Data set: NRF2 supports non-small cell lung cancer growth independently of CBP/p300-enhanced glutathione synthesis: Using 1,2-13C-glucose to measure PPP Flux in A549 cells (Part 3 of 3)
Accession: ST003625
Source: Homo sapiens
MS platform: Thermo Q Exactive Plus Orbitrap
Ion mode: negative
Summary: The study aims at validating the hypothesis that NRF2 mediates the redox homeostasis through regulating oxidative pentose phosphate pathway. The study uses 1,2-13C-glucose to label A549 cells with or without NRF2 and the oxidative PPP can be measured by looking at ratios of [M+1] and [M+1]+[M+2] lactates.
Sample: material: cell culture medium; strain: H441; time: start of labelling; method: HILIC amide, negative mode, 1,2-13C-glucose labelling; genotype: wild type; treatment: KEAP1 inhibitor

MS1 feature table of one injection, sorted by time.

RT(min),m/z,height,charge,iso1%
4.37,469.029,1.7e7,1,13
4.37,551.033,7.9e6,1,15
4.37,124.000,7.6e6,1,4
4.37,373.011,4.8e6,1,11
4.37,209.004,2.6e6,-,-
4.37,99.005,2.1e6,-,-
4.37,60.016,1.7e7,-,-
4.38,119.016,7.1e6,-,-
4.38,179.037,5.4e6,1,8
4.38,143.990,3.0e6,-,-
4.38,221.030,2.6e6,-,-
4.38,299.006,2.4e6,1,10
4.40,146.965,1.3e7,-,-
4.40,60.016,1.5e7,1,1
4.40,61.987,1.1e7,-,-
4.40,61.017,6.3e6,-,-
4.41,119.034,3.2e6,-,-
4.41,168.989,1.9e6,-,-
4.41,328.046,3.8e6,-,-
4.42,61.987,1.4e7,-,-
4.43,60.016,1.6e7,-,-
4.43,65.013,2.2e6,-,-
4.44,329.030,2.5e7,1,20
4.44,164.011,2.3e7,1,2
4.44,120.021,1.1e7,1,1
4.44,142.016,1.1e7,1,3
4.44,196.052,1.9e6,-,-
4.44,61.987,1.6e7,-,-
4.44,120.522,1.7e6,-,-
4.45,142.517,1.8e6,-,-
4.45,164.512,4.2e6,2,12
4.46,61.987,1.6e7,-,-
4.46,61.987,1.7e7,-,-
4.47,60.016,1.4e7,-,-
4.48,61.987,1.8e7,-,-
4.48,365.064,2.0e6,2,33
4.49,119.016,2.3e6,-,-
4.50,364.562,4.8e6,-,-
4.51,61.987,1.9e7,-,-
4.51,61.017,6.1e6,-,-
4.52,60.016,1.5e7,-,-
4.52,61.017,5.9e6,-,-
4.54,65.013,2.3e6,-,-
4.56,61.987,1.9e7,-,-
4.56,60.016,1.4e7,-,-
4.57,65.013,1.8e6,-,-
4.59,119.016,2.3e6,-,-
4.59,61.987,2.1e7,-,-
4.60,61.017,5.8e6,-,-
4.60,65.013,1.6e6,-,-
4.62,65.013,1.8e6,-,-
4.63,119.016,2.4e6,-,-
4.63,60.016,1.5e7,-,-
4.63,61.017,5.8e6,-,-
4.65,365.054,7.1e6,2,43
4.65,243.034,2.4e6,-,-
4.66,61.987,2.1e7,-,-
4.68,119.016,2.4e6,-,-
4.68,65.013,1.9e6,-,-
4.69,96.968,3.3e6,-,-
4.70,65.013,1.8e6,-,-
4.71,61.987,2.1e7,-,-
4.73,65.013,1.5e6,-,-
4.74,119.016,2.3e6,-,-
4.74,61.017,6.1e6,-,-
4.75,116.927,1.2e7,-,-
4.75,272.883,1.4e6,-,-
4.76,61.987,2.2e7,-,-
4.76,65.013,1.9e6,-,-
4.78,61.987,2.2e7,-,-
4.78,60.016,1.4e7,-,-
4.80,65.013,1.8e6,-,-
4.80,61.987,2.1e7,-,-
4.81,61.017,5.9e6,-,-
4.84,61.987,2.3e7,-,-
4.84,60.016,1.5e7,1,1
4.84,61.017,6.0e6,-,-
4.84,119.016,2.2e6,-,-
4.85,194.905,7.1e6,-,-
4.86,377.062,1.8e6,3,67
4.86,119.016,2.4e6,-,-
4.87,61.987,2.2e7,-,-
4.87,117.928,1.5e6,-,-
4.88,61.987,2.4e7,-,-
4.90,119.016,2.3e6,-,-
4.92,61.987,2.2e7,-,-
4.92,65.013,1.5e6,-,-
4.93,119.016,2.5e6,-,-
4.94,61.017,5.5e6,-,-
4.95,61.987,2.3e7,-,-
4.96,61.987,2.2e7,-,-
4.97,65.013,1.5e6,-,-
4.98,61.017,5.8e6,-,-
4.98,119.016,2.4e6,-,-
4.98,61.987,2.2e7,-,-
4.99,61.987,2.3e7,-,-
5.01,61.987,2.4e7,-,-
5.01,60.016,1.5e7,-,-
5.02,61.017,5.9e6,-,-
5.06,61.017,5.7e6,-,-
